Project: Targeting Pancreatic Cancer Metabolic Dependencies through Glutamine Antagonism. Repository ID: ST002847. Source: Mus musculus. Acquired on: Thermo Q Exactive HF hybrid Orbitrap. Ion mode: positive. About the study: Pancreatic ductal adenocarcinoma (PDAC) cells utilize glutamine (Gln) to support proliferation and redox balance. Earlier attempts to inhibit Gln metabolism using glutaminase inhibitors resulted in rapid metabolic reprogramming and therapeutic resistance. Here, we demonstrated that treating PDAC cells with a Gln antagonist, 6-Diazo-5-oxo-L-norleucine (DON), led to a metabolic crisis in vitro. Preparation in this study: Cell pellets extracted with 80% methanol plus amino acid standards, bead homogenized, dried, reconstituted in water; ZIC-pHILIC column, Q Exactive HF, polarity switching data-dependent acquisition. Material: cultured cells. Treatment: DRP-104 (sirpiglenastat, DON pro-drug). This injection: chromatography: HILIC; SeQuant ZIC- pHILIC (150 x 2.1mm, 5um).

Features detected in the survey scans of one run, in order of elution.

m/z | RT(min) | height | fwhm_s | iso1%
170.0963 | 3.92 | 3.6e4 | 31 | -
110.0602 | 3.92 | 3.4e4 | 34 | -
213.0947 | 3.94 | 1.9e5 | 24 | -
77.9903 | 3.94 | 1.0e5 | 10 | -
206.1386 | 3.94 | 5.7e4 | 33 | -
216.0620 | 3.94 | 4.9e4 | 37 | -
166.0861 | 3.94 | 4.1e4 | 17 | -
174.0219 | 3.96 | 9.8e4 | 33 | -
120.0809 | 3.96 | 4.5e4 | 28 | -
81.0705 | 3.98 | 3.3e4 | 14 | -
298.0962 | 4.01 | 1.4e5 | 33 | -
137.0708 | 4.01 | 5.3e4 | 15 | -
134.0810 | 4.01 | 4.3e4 | 24 | -
212.8286 | 4.01 | 3.4e4 | 33 | -
78.0131 | 4.03 | 1.2e5 | 12 | -
78.0018 | 4.03 | 8.8e4 | 7 | -
802.6285 | 4.03 | 4.9e4 | 86 | -
257.1644 | 4.03 | 4.5e4 | 54 | -
136.0215 | 4.03 | 3.5e4 | 31 | -
250.9998 | 4.03 | 3.5e4 | 19 | -
841.6479 | 4.03 | 3.3e4 | 43 | -
86.0606 | 4.05 | 1.6e5 | 20 | -
355.0625 | 4.05 | 1.4e5 | 26 | 30
107.0704 | 4.05 | 3.3e4 | 12 | -
971.6704 | 4.05 | 3.3e4 | 39 | -
487.5235 | 4.07 | 5.6e4 | 5 | -
244.1328 | 4.07 | 3.7e4 | 8 | -
270.3150 | 4.10 | 1.4e5 | 187 | -
188.0929 | 4.10 | 1.0e5 | 22 | -
78.0019 | 4.10 | 7.1e4 | 8 | -
192.0688 | 4.10 | 3.4e4 | 22 | -
121.8564 | 4.12 | 1.2e5 | 20 | -
78.0136 | 4.14 | 1.6e5 | 17 | -
181.1082 | 4.14 | 9.6e4 | 26 | -
315.3000 | 4.14 | 3.5e4 | 21 | -
121.8999 | 4.16 | 1.2e5 | 11 | -
77.9905 | 4.16 | 1.0e5 | 12 | -
121.8829 | 4.16 | 4.6e4 | 27 | -
178.0289 | 4.18 | 1.0e5 | 33 | -
332.3304 | 4.18 | 7.3e4 | 41 | -
515.4112 | 4.18 | 4.3e4 | 32 | -
129.0658 | 4.18 | 3.9e4 | 22 | -
631.6200 | 4.18 | 3.6e4 | 20 | -
335.1296 | 4.20 | 4.4e4 | 49 | -
249.1846 | 4.20 | 4.1e4 | 59 | -
749.5871 | 4.20 | 3.7e4 | 16 | -
123.0797 | 4.22 | 1.7e5 | 5 | -
77.9910 | 4.22 | 1.2e5 | 7 | -
78.0245 | 4.22 | 5.4e4 | 46 | -
271.3183 | 4.22 | 3.6e4 | 28 | -
121.8572 | 4.25 | 2.1e5 | 12 | -
77.9900 | 4.25 | 1.2e5 | 21 | -
78.0025 | 4.25 | 9.3e4 | 14 | -
147.9835 | 4.25 | 6.3e4 | 44 | -
78.0020 | 4.27 | 1.3e5 | 6 | -
279.0902 | 4.27 | 1.3e5 | 27 | -
183.0044 | 4.27 | 7.8e4 | 46 | -
127.0501 | 4.27 | 3.8e4 | 16 | -
77.9911 | 4.30 | 1.9e5 | 8 | -
121.9007 | 4.30 | 1.9e5 | 7 | -
78.0137 | 4.30 | 1.7e5 | 7 | -
123.1041 | 4.30 | 1.4e5 | 6 | -
79.0089 | 4.33 | 9.8e4 | 14 | -
89.0714 | 4.33 | 7.4e4 | 24 | -
121.9031 | 4.35 | 2.2e5 | 8 | -
78.0146 | 4.35 | 1.8e5 | 6 | -
78.0033 | 4.35 | 1.6e5 | 6 | -
120.0480 | 4.35 | 1.2e5 | 15 | -
121.8600 | 4.35 | 1.0e5 | 21 | -
146.0598 | 4.35 | 9.8e4 | 41 | -
79.0344 | 4.35 | 8.7e4 | 19 | -
93.7326 | 4.35 | 5.4e4 | 24 | -
123.0053 | 4.38 | 2.1e5 | 8 | -
78.0135 | 4.38 | 2.0e5 | 6 | -
77.9918 | 4.38 | 2.0e5 | 6 | -
121.8838 | 4.38 | 1.3e5 | 17 | -
121.8777 | 4.38 | 1.3e5 | 17 | -
80.0212 | 4.38 | 1.2e5 | 19 | -
78.0065 | 4.38 | 9.6e4 | 8 | -
78.0096 | 4.38 | 9.5e4 | 8 | -
123.3534 | 4.38 | 9.5e4 | 18 | -
121.9235 | 4.38 | 9.1e4 | 25 | -
121.8347 | 4.38 | 8.7e4 | 13 | -
121.8942 | 4.38 | 8.2e4 | 14 | -
78.0158 | 4.38 | 7.4e4 | 23 | -
817.6472 | 4.38 | 7.3e4 | 54 | -
121.8727 | 4.38 | 6.5e4 | 21 | -
121.8959 | 4.38 | 6.4e4 | 21 | -
121.8630 | 4.38 | 6.3e4 | 17 | -
78.0338 | 4.38 | 6.0e4 | 8 | -
121.8500 | 4.38 | 6.0e4 | 17 | -
237.9108 | 4.38 | 5.3e4 | 31 | -
122.0471 | 4.38 | 5.3e4 | 18 | -
121.9075 | 4.38 | 5.2e4 | 13 | -
77.9758 | 4.38 | 4.7e4 | 13 | -
140.0105 | 4.38 | 4.5e4 | 81 | -
78.0282 | 4.38 | 3.6e4 | 13 | -
784.6181 | 4.38 | 3.5e4 | 6 | -
87.2329 | 4.38 | 3.4e4 | 12 | -
78.0255 | 4.41 | 9.5e4 | 27 | -
